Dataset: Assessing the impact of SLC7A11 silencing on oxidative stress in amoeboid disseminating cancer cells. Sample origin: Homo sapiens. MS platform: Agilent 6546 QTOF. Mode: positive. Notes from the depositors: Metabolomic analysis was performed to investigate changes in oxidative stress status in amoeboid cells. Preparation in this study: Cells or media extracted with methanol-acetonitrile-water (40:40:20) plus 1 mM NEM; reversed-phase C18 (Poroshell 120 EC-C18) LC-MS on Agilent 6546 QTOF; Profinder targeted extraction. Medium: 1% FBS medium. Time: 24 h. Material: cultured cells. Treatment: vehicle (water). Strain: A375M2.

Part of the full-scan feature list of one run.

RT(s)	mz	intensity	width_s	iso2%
447	143.081	7.7e4	9	-
448	294.105	2.3e6	7	2
448	281.124	1.4e6	7	2
448	581.186	9.4e4	5	6
448	110.071	7.2e4	7	-
448	156.075	5.7e4	6	-
448	757.149	4.7e4	5	10
448	587.201	4.2e4	5	-
449	235.118	8.1e5	7	1
449	109.063	8.2e4	8	-
449	316.087	7.4e4	6	-
449	486.033	6.5e4	7	-
450	303.105	1.3e5	5	-
450	285.105	7.0e4	5	-
451	326.131	1.6e5	4	-
451	304.149	8.9e4	5	-
451	366.077	5.7e4	5	-
452	211.107	1.9e5	5	-
452	257.112	8.8e4	5	-
453	279.094	1.0e5	10	4
453	328.197	4.4e4	4	-
455	132.101	1.9e5	7	-
455	346.012	8.5e4	5	-
455	316.113	3.9e4	5	-
456	295.139	1.2e5	7	-
459	267.094	1.3e6	7	2
459	165.030	9.2e4	6	-
459	199.071	5.5e4	6	-
459	109.004	4.8e4	7	-
459	169.096	4.0e4	6	-
459	213.086	4.0e4	6	-
460	100.075	4.5e5	8	-
460	327.115	1.3e5	6	-
460	326.131	7.2e4	6	-
460	305.133	5.8e4	5	-
461	199.107	2.7e6	7	1
461	245.112	7.9e5	8	2
461	299.120	6.1e5	5	2
461	171.112	3.6e5	7	-
461	277.138	1.2e5	5	-
461	289.076	9.1e4	8	-
461	204.039	9.0e4	7	-
461	459.022	7.8e4	8	4
461	157.097	5.8e4	7	-
461	231.133	5.7e4	5	-
461	217.117	5.2e4	5	-
462	181.097	1.4e6	6	1
462	183.112	1.3e5	5	-
462	218.138	1.0e5	5	-
462	128.070	9.1e4	7	-
462	139.086	4.3e4	6	-
463	295.125	1.0e5	4	-
463	198.952	6.1e4	26	-
463	273.143	4.5e4	5	-
464	227.102	9.4e5	7	2
464	295.089	6.2e5	5	2
464	126.054	4.9e5	8	-
464	230.047	2.7e5	5	6
464	247.074	2.7e5	5	7
464	130.049	2.5e5	7	-
464	201.068	1.7e5	5	6
464	158.026	1.1e5	5	-
464	184.042	6.2e4	5	-
464	143.081	5.7e4	10	-
464	202.052	5.4e4	6	15
464	376.147	5.3e4	5	-
464	212.037	4.7e4	5	-
465	195.112	5.3e6	6	1
465	263.099	2.9e6	6	2
465	209.091	1.2e6	6	1
465	241.117	1.2e6	6	2
465	255.097	8.2e5	6	2
465	273.107	6.1e5	6	2
465	156.065	1.8e5	6	-
465	110.059	1.0e5	7	-
465	503.209	9.8e4	5	7
465	487.017	7.0e4	6	-
465	167.081	6.4e4	6	-
465	583.154	6.1e4	5	-
465	213.123	4.6e4	6	-
466	396.260	3.4e6	5	3
466	197.128	6.0e5	5	-
466	200.139	8.0e4	5	-
466	285.081	4.2e4	5	-
466	155.117	4.2e4	5	-
466	169.133	4.2e4	5	-
467	155.081	6.1e4	12	-
467	254.185	4.6e4	5	-
468	197.137	4.0e4	7	-
469	325.186	8.8e4	6	-
469	253.115	7.3e4	4	-
469	330.128	5.1e4	6	-
469	160.075	4.3e4	4	-
470	286.175	5.5e4	4	-
471	230.047	3.2e5	5	5
471	247.074	2.1e5	5	6
471	201.068	1.5e5	5	-
471	327.115	1.2e5	5	-
471	158.026	1.1e5	5	6
471	322.136	7.8e4	5	-
